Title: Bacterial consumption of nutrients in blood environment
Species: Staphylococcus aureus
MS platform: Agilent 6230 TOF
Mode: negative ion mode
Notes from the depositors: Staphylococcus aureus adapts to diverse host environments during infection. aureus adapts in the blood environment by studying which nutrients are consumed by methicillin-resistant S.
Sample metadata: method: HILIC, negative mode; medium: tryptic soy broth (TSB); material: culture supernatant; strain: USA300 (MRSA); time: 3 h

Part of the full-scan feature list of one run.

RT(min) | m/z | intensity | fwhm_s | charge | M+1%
4.57 | 474.196 | 6.3e3 | 8 | - | -
4.58 | 455.211 | 4.8e4 | 14 | - | -
4.58 | 358.135 | 4.6e4 | 14 | - | -
4.58 | 932.233 | 2.3e4 | 14 | 1 | 46
4.58 | 511.234 | 1.5e4 | 35 | - | -
4.58 | 430.162 | 1.1e4 | 6 | - | -
4.58 | 954.216 | 1.1e4 | 12 | - | -
4.58 | 299.098 | 1.1e4 | 10 | - | -
4.58 | 573.316 | 1.0e4 | 6 | - | -
4.58 | 280.104 | 9.9e3 | 24 | - | -
4.58 | 236.096 | 9.0e3 | 12 | - | -
4.58 | 580.287 | 8.1e3 | 12 | - | -
4.58 | 558.272 | 7.5e3 | 9 | - | -
4.58 | 536.194 | 7.5e3 | 20 | - | -
4.58 | 231.013 | 6.5e3 | 16 | - | -
4.60 | 357.133 | 3.6e4 | 27 | - | -
4.60 | 208.971 | 3.2e4 | 45 | - | -
4.60 | 691.238 | 2.9e4 | 12 | 1 | 36
4.60 | 434.154 | 1.9e4 | 37 | - | -
4.60 | 316.136 | 1.4e4 | 4 | - | -
4.62 | 381.180 | 3.1e4 | 12 | - | -
4.62 | 390.171 | 2.2e4 | 27 | - | -
4.62 | 713.217 | 1.4e4 | 12 | - | -
4.62 | 360.170 | 1.3e4 | 8 | - | -
4.62 | 531.231 | 1.3e4 | 6 | - | -
4.62 | 459.235 | 1.3e4 | 8 | - | -
4.62 | 439.187 | 1.2e4 | 10 | - | -
4.62 | 406.165 | 1.2e4 | 5 | - | -
4.62 | 248.051 | 1.1e4 | 6 | - | -
4.62 | 494.231 | 8.9e3 | 13 | - | -
4.62 | 775.217 | 7.8e3 | 11 | - | -
4.62 | 732.378 | 7.4e3 | 18 | - | -
4.62 | 243.055 | 6.9e3 | 6 | - | -
4.62 | 798.404 | 6.5e3 | 11 | - | -
4.62 | 542.314 | 6.5e3 | 10 | - | -
4.63 | 758.249 | 1.6e4 | 6 | 1 | 45
4.63 | 566.293 | 6.2e3 | 16 | - | -
4.65 | 488.259 | 2.4e4 | 8 | - | -
4.65 | 335.141 | 2.1e4 | 11 | - | -
4.65 | 662.260 | 1.5e4 | 6 | - | -
4.65 | 552.278 | 1.2e4 | 5 | - | -
4.65 | 310.111 | 9.1e3 | 11 | - | -
4.65 | 968.008 | 8.8e3 | 59 | - | -
4.65 | 468.215 | 8.5e3 | 19 | - | -
4.65 | 502.275 | 7.2e3 | 9 | - | -
4.67 | 412.172 | 4.8e4 | 55 | - | -
4.67 | 371.126 | 4.0e4 | 9 | - | -
4.67 | 398.158 | 2.2e4 | 25 | - | -
4.67 | 170.943 | 1.3e4 | 62 | - | -
4.67 | 346.144 | 9.7e3 | 7 | - | -
4.67 | 524.244 | 9.4e3 | 14 | - | -
4.67 | 197.961 | 9.2e3 | 28 | - | -
4.67 | 578.298 | 8.5e3 | 7 | - | -
4.67 | 583.267 | 8.5e3 | 10 | - | -
4.67 | 514.269 | 7.7e3 | 12 | - | -
4.67 | 494.224 | 7.5e3 | 12 | - | -
4.67 | 254.108 | 7.4e3 | 5 | - | -
4.67 | 512.230 | 6.7e3 | 8 | - | -
4.68 | 93.007 | 4.4e4 | 75 | - | -
4.68 | 311.099 | 2.2e4 | 9 | - | -
4.68 | 413.169 | 1.4e4 | 11 | - | -
4.68 | 404.204 | 1.3e4 | 13 | - | -
4.68 | 150.041 | 8.6e3 | 8 | - | -
4.68 | 255.073 | 8.0e3 | 9 | - | -
4.68 | 1037.994 | 6.4e3 | 13 | - | -
4.70 | 319.118 | 1.0e4 | 5 | - | -
4.70 | 248.048 | 9.9e3 | 9 | - | -
4.70 | 258.021 | 8.4e3 | 7 | - | -
4.70 | 94.924 | 6.8e3 | 7 | - | -
4.72 | 186.017 | 2.4e4 | 10 | - | -
4.72 | 472.233 | 1.6e4 | 9 | - | -
4.72 | 258.069 | 1.0e4 | 19 | - | -
4.72 | 495.220 | 9.9e3 | 8 | - | -
4.73 | 703.158 | 5.0e4 | 12 | 1 | 31
4.73 | 632.297 | 4.8e4 | 7 | - | -
4.73 | 389.123 | 3.2e4 | 7 | - | -
4.73 | 365.165 | 2.4e4 | 6 | - | -
4.73 | 725.142 | 2.2e4 | 12 | - | -
4.73 | 490.184 | 1.8e4 | 16 | - | -
4.73 | 360.166 | 1.8e4 | 8 | - | -
4.73 | 506.248 | 1.2e4 | 14 | - | -
4.73 | 405.200 | 1.1e4 | 18 | - | -
4.73 | 589.306 | 8.2e3 | 4 | - | -
4.73 | 184.019 | 8.1e3 | 7 | - | -
4.73 | 306.118 | 6.8e3 | 5 | - | -
4.75 | 317.092 | 1.8e4 | 17 | - | -
4.75 | 240.097 | 1.3e4 | 18 | - | -
4.75 | 204.971 | 6.4e3 | 13 | - | -
4.75 | 608.290 | 6.2e3 | 6 | - | -
4.77 | 335.085 | 2.0e4 | 34 | - | -
4.77 | 472.182 | 1.9e4 | 9 | - | -
4.77 | 379.190 | 1.9e4 | 12 | - | -
4.77 | 299.092 | 9.2e3 | 6 | - | -
4.78 | 465.241 | 3.1e4 | 47 | - | -
4.78 | 451.230 | 2.4e4 | 39 | - | -
4.78 | 472.202 | 2.0e4 | 20 | - | -
4.78 | 384.146 | 1.7e4 | 11 | - | -
4.82 | 808.303 | 1.7e4 | 4 | - | -
4.82 | 705.334 | 1.4e4 | 9 | - | -
4.82 | 602.266 | 1.2e4 | 16 | - | -
4.82 | 625.287 | 9.7e3 | 10 | - | -
4.83 | 249.087 | 4.1e4 | 4 | - | -
4.83 | 241.056 | 3.9e4 | 4 | - | -
4.83 | 390.179 | 3.8e4 | 5 | - | -
4.83 | 586.266 | 3.7e4 | 11 | - | -
4.83 | 588.110 | 3.6e4 | 11 | 1 | 28
4.83 | 519.267 | 3.0e4 | 19 | - | -
4.83 | 613.308 | 2.7e4 | 21 | 1 | 53
4.83 | 586.334 | 2.1e4 | 6 | - | -
4.83 | 607.216 | 2.1e4 | 10 | - | -
4.83 | 487.113 | 1.8e4 | 4 | - | -
4.83 | 752.406 | 1.3e4 | 16 | - | -
4.83 | 498.145 | 1.2e4 | 4 | - | -
4.85 | 171.005 | 3.9e4 | 12 | - | -
4.85 | 272.120 | 2.2e4 | 5 | - | -
4.85 | 685.388 | 1.7e4 | 26 | - | -
4.85 | 436.211 | 1.2e4 | 6 | - | -
4.85 | 607.332 | 1.1e4 | 12 | - | -
4.85 | 726.469 | 1.1e4 | 13 | - | -
4.87 | 221.091 | 5.2e4 | 17 | - | -
4.87 | 421.215 | 5.0e4 | 23 | - | -
4.87 | 523.240 | 4.1e4 | 27 | - | -
4.87 | 327.123 | 3.9e4 | 25 | - | -
4.87 | 455.223 | 3.9e4 | 10 | - | -
4.87 | 403.223 | 3.1e4 | 24 | - | -
4.87 | 475.244 | 3.0e4 | 6 | - | -
4.87 | 320.156 | 2.8e4 | 5 | - | -
4.87 | 467.232 | 2.8e4 | 5 | - | -
4.87 | 417.207 | 2.6e4 | 23 | - | -
4.87 | 493.234 | 2.4e4 | 35 | - | -
4.87 | 458.198 | 2.4e4 | 38 | - | -
4.87 | 416.168 | 1.9e4 | 7 | - | -
4.87 | 458.259 | 1.8e4 | 32 | - | -
4.87 | 404.165 | 1.8e4 | 8 | - | -
4.87 | 596.289 | 1.7e4 | 56 | - | -
4.87 | 605.329 | 1.6e4 | 17 | - | -
4.87 | 466.138 | 1.4e4 | 9 | - | -
4.87 | 766.500 | 1.3e4 | 8 | - | -
4.87 | 348.149 | 1.3e4 | 7 | - | -
4.87 | 531.214 | 1.3e4 | 16 | - | -
4.87 | 659.377 | 1.1e4 | 12 | - | -
4.87 | 220.075 | 1.1e4 | 7 | - | -
4.87 | 194.048 | 9.6e3 | 13 | - | -
4.87 | 419.215 | 8.9e3 | 5 | - | -
4.87 | 640.327 | 8.3e3 | 6 | - | -
4.88 | 456.232 | 4.9e4 | 6 | - | -
4.88 | 423.192 | 4.6e4 | 7 | - | -
4.88 | 382.185 | 4.3e4 | 54 | - | -
4.88 | 451.239 | 4.3e4 | 9 | - | -
4.88 | 264.118 | 4.1e4 | 26 | - | -
4.88 | 381.194 | 3.8e4 | 4 | - | -
4.88 | 247.114 | 3.3e4 | 9 | - | -
4.88 | 294.128 | 3.2e4 | 7 | - | -
4.88 | 255.061 | 3.1e4 | 9 | - | -
4.88 | 560.312 | 2.9e4 | 12 | - | -
4.88 | 430.176 | 2.9e4 | 14 | - | -
4.88 | 386.137 | 2.9e4 | 12 | - | -
4.88 | 505.235 | 2.8e4 | 9 | - | -
4.88 | 301.189 | 2.8e4 | 13 | - | -
4.88 | 645.365 | 2.6e4 | 14 | 1 | 42
4.88 | 275.070 | 2.5e4 | 16 | - | -
4.88 | 464.242 | 2.4e4 | 4 | - | -
4.88 | 483.222 | 2.3e4 | 24 | 1 | 42
4.88 | 528.306 | 2.3e4 | 6 | - | -
4.88 | 428.184 | 2.2e4 | 9 | - | -
4.88 | 405.217 | 2.1e4 | 11 | - | -
4.88 | 459.232 | 2.0e4 | 10 | - | -
4.88 | 520.273 | 2.0e4 | 17 | - | -
4.88 | 524.336 | 2.0e4 | 15 | - | -
4.88 | 289.080 | 1.9e4 | 14 | - | -
4.88 | 250.094 | 1.8e4 | 7 | - | -
4.88 | 466.243 | 1.8e4 | 14 | - | -
4.88 | 180.972 | 1.8e4 | 7 | - | -
4.88 | 513.229 | 1.7e4 | 11 | - | -
4.88 | 232.058 | 1.7e4 | 4 | - | -
4.88 | 661.360 | 1.4e4 | 6 | - | -
4.88 | 439.196 | 1.3e4 | 18 | - | -
4.88 | 663.373 | 1.3e4 | 5 | - | -
4.88 | 385.239 | 1.3e4 | 5 | - | -
4.88 | 452.236 | 1.3e4 | 4 | - | -
4.88 | 595.366 | 1.2e4 | 4 | - | -
4.88 | 275.117 | 1.2e4 | 14 | - | -
4.88 | 543.254 | 1.1e4 | 26 | - | -
4.88 | 512.247 | 1.1e4 | 10 | - | -
4.88 | 252.110 | 9.3e3 | 5 | - | -
4.88 | 290.120 | 9.2e3 | 13 | - | -
4.88 | 517.224 | 8.3e3 | 7 | - | -
4.90 | 232.124 | 4.4e4 | 7 | - | -
4.90 | 749.355 | 4.0e4 | 8 | 1 | 48
4.90 | 530.343 | 3.3e4 | 4 | - | -
4.90 | 270.100 | 2.2e4 | 7 | - | -
4.90 | 217.116 | 2.2e4 | 8 | - | -
4.90 | 311.046 | 1.8e4 | 26 | - | -
4.90 | 499.227 | 1.8e4 | 25 | - | -
4.90 | 333.079 | 1.6e4 | 6 | - | -
4.90 | 302.116 | 1.5e4 | 10 | - | -
4.90 | 495.287 | 1.4e4 | 4 | - | -
4.92 | 309.112 | 5.1e4 | 40 | - | -
4.92 | 398.173 | 4.8e4 | 5 | - | -
4.93 | 431.193 | 3.2e4 | 6 | - | -
4.93 | 248.055 | 2.9e4 | 6 | - | -
4.93 | 495.203 | 2.1e4 | 10 | - | -
4.95 | 574.356 | 5.2e4 | 14 | - | -
4.95 | 180.065 | 4.4e4 | 5 | - | -
4.95 | 580.321 | 4.1e4 | 6 | - | -
4.95 | 586.296 | 2.8e4 | 6 | - | -
4.95 | 550.315 | 2.7e4 | 9 | - | -
4.95 | 226.074 | 2.5e4 | 6 | - | -
4.95 | 451.119 | 2.5e4 | 4 | - | -
4.95 | 307.115 | 2.3e4 | 8 | - | -
4.95 | 508.266 | 2.3e4 | 18 | - | -
4.95 | 718.411 | 2.2e4 | 17 | - | -
4.95 | 592.316 | 2.1e4 | 14 | - | -
4.95 | 790.463 | 2.0e4 | 4 | - | -
4.95 | 594.312 | 1.9e4 | 6 | - | -
4.95 | 585.284 | 1.8e4 | 15 | - | -
4.95 | 631.380 | 1.7e4 | 15 | - | -
4.95 | 667.364 | 1.6e4 | 13 | - | -
4.95 | 218.039 | 1.5e4 | 7 | - | -
4.95 | 623.331 | 1.4e4 | 5 | - | -
4.95 | 597.287 | 1.4e4 | 12 | - | -
4.95 | 652.332 | 1.4e4 | 13 | - | -
4.95 | 655.364 | 1.4e4 | 14 | - | -
4.95 | 581.312 | 1.1e4 | 4 | - | -
4.95 | 521.239 | 1.1e4 | 6 | - | -
4.95 | 641.381 | 1.0e4 | 5 | - | -
4.97 | 384.156 | 5.0e4 | 8 | - | -
4.97 | 443.249 | 4.0e4 | 17 | - | -
4.97 | 507.253 | 3.9e4 | 11 | - | -
4.97 | 319.110 | 3.0e4 | 7 | - | -
4.97 | 661.386 | 3.0e4 | 15 | - | -
4.97 | 424.130 | 3.0e4 | 4 | - | -
4.97 | 588.349 | 2.6e4 | 7 | - | -
4.97 | 696.427 | 2.3e4 | 13 | - | -
4.97 | 620.327 | 2.3e4 | 5 | - | -
4.97 | 606.324 | 2.0e4 | 6 | - | -
4.97 | 601.254 | 2.0e4 | 7 | - | -
4.97 | 469.228 | 2.0e4 | 21 | - | -
4.97 | 624.320 | 1.9e4 | 7 | - | -
4.97 | 522.284 | 1.7e4 | 10 | - | -
4.97 | 647.368 | 1.7e4 | 6 | - | -
4.97 | 636.328 | 1.6e4 | 11 | - | -
4.97 | 575.349 | 1.6e4 | 6 | - | -
4.97 | 512.256 | 1.4e4 | 5 | - | -
4.97 | 672.393 | 1.3e4 | 23 | - | -
4.97 | 663.362 | 1.3e4 | 8 | - | -
4.97 | 703.393 | 1.1e4 | 10 | - | -
4.97 | 598.286 | 1.1e4 | 15 | - | -
4.97 | 653.355 | 1.0e4 | 8 | - | -
4.97 | 537.232 | 9.6e3 | 11 | - | -
4.98 | 735.392 | 4.4e4 | 6 | 1 | 48
4.98 | 719.427 | 4.2e4 | 4 | - | -
4.98 | 385.171 | 3.9e4 | 6 | - | -
4.98 | 287.117 | 3.7e4 | 13 | - | -
4.98 | 402.161 | 3.0e4 | 13 | - | -
4.98 | 317.096 | 2.9e4 | 7 | - | -
4.98 | 493.244 | 2.4e4 | 6 | - | -
4.98 | 511.243 | 2.3e4 | 15 | - | -
4.98 | 428.191 | 2.3e4 | 6 | - | -
4.98 | 610.301 | 2.2e4 | 16 | - | -
4.98 | 622.315 | 2.0e4 | 12 | - | -
4.98 | 677.368 | 1.5e4 | 15 | - | -
4.98 | 595.355 | 1.3e4 | 6 | - | -
4.98 | 601.372 | 1.2e4 | 16 | - | -
4.98 | 273.139 | 1.2e4 | 4 | - | -
4.98 | 436.216 | 1.2e4 | 12 | - | -
4.98 | 683.352 | 1.1e4 | 9 | - | -
5.00 | 230.011 | 4.3e4 | 8 | - | -
5.00 | 337.168 | 4.0e4 | 8 | - | -
5.00 | 818.323 | 3.9e4 | 6 | - | -
5.00 | 372.147 | 2.6e4 | 4 | - | -
5.00 | 130.086 | 2.4e4 | 10 | - | -
5.00 | 314.199 | 2.4e4 | 7 | - | -
5.00 | 538.353 | 2.3e4 | 5 | - | -
5.00 | 501.239 | 2.0e4 | 34 | - | -
5.00 | 166.062 | 1.5e4 | 4 | - | -
5.00 | 531.225 | 1.2e4 | 13 | - | -
5.02 | 341.130 | 2.1e4 | 15 | - | -
5.02 | 228.142 | 1.8e4 | 15 | - | -
5.02 | 396.035 | 1.3e4 | 4 | - | -
5.02 | 461.083 | 1.2e4 | 5 | - | -
5.02 | 455.103 | 9.9e3 | 5 | - | -
5.03 | 287.079 | 5.1e4 | 17 | - | -
5.03 | 377.085 | 4.9e4 | 6 | - | -
5.03 | 514.315 | 4.8e4 | 17 | - | -
5.03 | 382.181 | 3.6e4 | 7 | - | -
5.03 | 386.143 | 3.3e4 | 9 | - | -
5.03 | 471.262 | 3.2e4 | 4 | - | -
5.03 | 373.210 | 3.1e4 | 8 | - | -
5.03 | 621.198 | 3.0e4 | 8 | - | -
5.03 | 333.075 | 2.4e4 | 9 | - | -
5.03 | 351.181 | 2.3e4 | 9 | - | -
5.03 | 342.123 | 2.3e4 | 17 | - | -
5.03 | 303.091 | 2.3e4 | 12 | - | -
5.03 | 216.034 | 1.5e4 | 4 | - | -
5.03 | 176.089 | 1.5e4 | 7 | - | -
5.03 | 655.177 | 1.4e4 | 8 | - | -
5.03 | 306.117 | 1.3e4 | 5 | - | -
5.03 | 628.297 | 1.2e4 | 7 | - | -
5.03 | 729.279 | 1.1e4 | 4 | - | -
5.03 | 290.122 | 9.9e3 | 5 | - | -
5.03 | 765.343 | 9.1e3 | 4 | - | -
5.05 | 613.388 | 4.8e4 | 18 | 1 | 35
5.05 | 506.259 | 4.2e4 | 16 | - | -
5.05 | 263.069 | 3.9e4 | 5 | - | -
5.05 | 407.191 | 3.8e4 | 11 | - | -
5.05 | 355.137 | 3.7e4 | 17 | - | -
5.05 | 310.101 | 3.4e4 | 9 | - | -
5.05 | 270.142 | 3.1e4 | 4 | - | -
5.05 | 479.241 | 3.0e4 | 8 | - | -
5.05 | 427.192 | 2.9e4 | 6 | - | -
5.05 | 250.102 | 2.9e4 | 10 | - | -
5.05 | 669.392 | 2.8e4 | 6 | - | -
5.05 | 313.094 | 2.6e4 | 9 | - | -
5.05 | 285.083 | 2.5e4 | 7 | - | -
5.05 | 541.142 | 2.1e4 | 12 | - | -
5.05 | 626.296 | 2.0e4 | 15 | - | -
5.05 | 340.116 | 1.9e4 | 4 | - | -
5.05 | 513.237 | 1.8e4 | 10 | - | -
5.05 | 291.116 | 1.8e4 | 5 | - | -
5.05 | 348.073 | 1.7e4 | 11 | - | -
5.05 | 496.309 | 1.6e4 | 9 | - | -
5.05 | 439.285 | 1.5e4 | 6 | - | -
5.05 | 222.044 | 1.3e4 | 4 | - | -
5.05 | 220.079 | 1.3e4 | 5 | - | -
5.05 | 274.109 | 1.2e4 | 7 | - | -
5.05 | 314.102 | 1.1e4 | 5 | - | -
5.07 | 440.198 | 5.2e4 | 17 | - | -
5.07 | 538.271 | 4.8e4 | 14 | - | -
5.07 | 294.123 | 4.3e4 | 8 | - | -
5.07 | 453.204 | 4.0e4 | 9 | - | -
5.07 | 572.308 | 3.6e4 | 6 | - | -
5.07 | 390.180 | 3.1e4 | 15 | - | -
5.07 | 467.221 | 3.0e4 | 9 | - | -
5.07 | 271.086 | 2.6e4 | 6 | - | -
5.07 | 235.105 | 2.2e4 | 6 | - | -
5.07 | 645.355 | 2.2e4 | 4 | - | -
5.07 | 580.306 | 2.1e4 | 5 | - | -
5.07 | 202.070 | 2.1e4 | 6 | - | -
5.07 | 194.048 | 1.9e4 | 9 | - | -
5.07 | 174.076 | 1.8e4 | 12 | - | -
5.07 | 480.227 | 1.5e4 | 12 | - | -
5.07 | 624.309 | 1.4e4 | 5 | - | -
5.07 | 612.293 | 1.3e4 | 12 | - | -
5.07 | 689.380 | 1.2e4 | 16 | - | -
5.07 | 636.316 | 1.2e4 | 6 | - | -
5.07 | 541.246 | 1.1e4 | 8 | - | -
5.08 | 497.224 | 4.1e4 | 21 | - | -
5.08 | 280.108 | 3.6e4 | 9 | - | -
5.08 | 392.173 | 3.5e4 | 4 | - | -
5.08 | 439.202 | 3.4e4 | 9 | - | -
5.08 | 519.258 | 3.3e4 | 7 | - | -
5.08 | 524.268 | 3.2e4 | 16 | - | -
5.08 | 260.039 | 3.2e4 | 4 | - | -
5.08 | 495.211 | 3.1e4 | 7 | - | -
5.08 | 671.397 | 2.9e4 | 20 | - | -
5.08 | 790.295 | 2.6e4 | 6 | - | -
5.08 | 623.338 | 2.1e4 | 6 | - | -
5.08 | 522.266 | 1.6e4 | 7 | - | -
5.08 | 631.370 | 1.6e4 | 10 | - | -
5.08 | 705.226 | 1.5e4 | 5 | - | -
5.08 | 566.284 | 1.5e4 | 7 | - | -
5.08 | 581.299 | 9.0e3 | 6 | - | -
5.10 | 643.336 | 5.2e4 | 9 | - | -
5.10 | 523.219 | 4.8e4 | 6 | - | -
5.10 | 392.113 | 4.6e4 | 7 | - | -
5.10 | 558.327 | 4.1e4 | 6 | - | -
5.10 | 437.211 | 3.1e4 | 5 | - | -
5.10 | 423.199 | 2.8e4 | 8 | - | -
5.10 | 417.215 | 2.8e4 | 5 | - | -
5.10 | 510.263 | 2.6e4 | 6 | - | -
5.10 | 557.315 | 2.4e4 | 7 | - | -
5.10 | 591.325 | 2.4e4 | 22 | - | -
5.10 | 249.092 | 2.3e4 | 9 | - | -
5.10 | 705.351 | 2.3e4 | 6 | - | -
5.10 | 478.247 | 2.0e4 | 6 | - | -
5.10 | 172.019 | 2.0e4 | 3 | - | -
5.10 | 719.374 | 1.9e4 | 6 | 1 | 55
5.10 | 691.357 | 1.7e4 | 6 | - | -
5.10 | 88.040 | 1.7e4 | 10 | - | -
5.10 | 651.344 | 1.7e4 | 17 | - | -
5.10 | 594.280 | 1.6e4 | 6 | - | -
5.10 | 609.317 | 1.3e4 | 6 | - | -
5.10 | 637.333 | 1.3e4 | 13 | - | -
5.10 | 452.195 | 1.2e4 | 5 | - | -
5.10 | 665.347 | 1.2e4 | 5 | - | -
5.10 | 707.356 | 1.2e4 | 5 | - | -
5.10 | 494.235 | 1.1e4 | 4 | - | -
5.10 | 692.375 | 9.8e3 | 7 | - | -
5.10 | 802.431 | 9.7e3 | 5 | - | -
5.10 | 703.382 | 8.6e3 | 6 | - | -
5.10 | 438.205 | 8.5e3 | 8 | - | -
5.12 | 562.314 | 5.1e4 | 6 | 1 | 37
5.12 | 342.164 | 4.9e4 | 5 | - | -
5.12 | 534.294 | 3.6e4 | 15 | - | -
5.12 | 578.298 | 2.9e4 | 19 | - | -
5.12 | 448.229 | 2.8e4 | 6 | - | -
5.12 | 564.288 | 2.7e4 | 6 | - | -
5.12 | 682.376 | 2.6e4 | 4 | - | -
5.12 | 492.246 | 2.5e4 | 13 | - | -
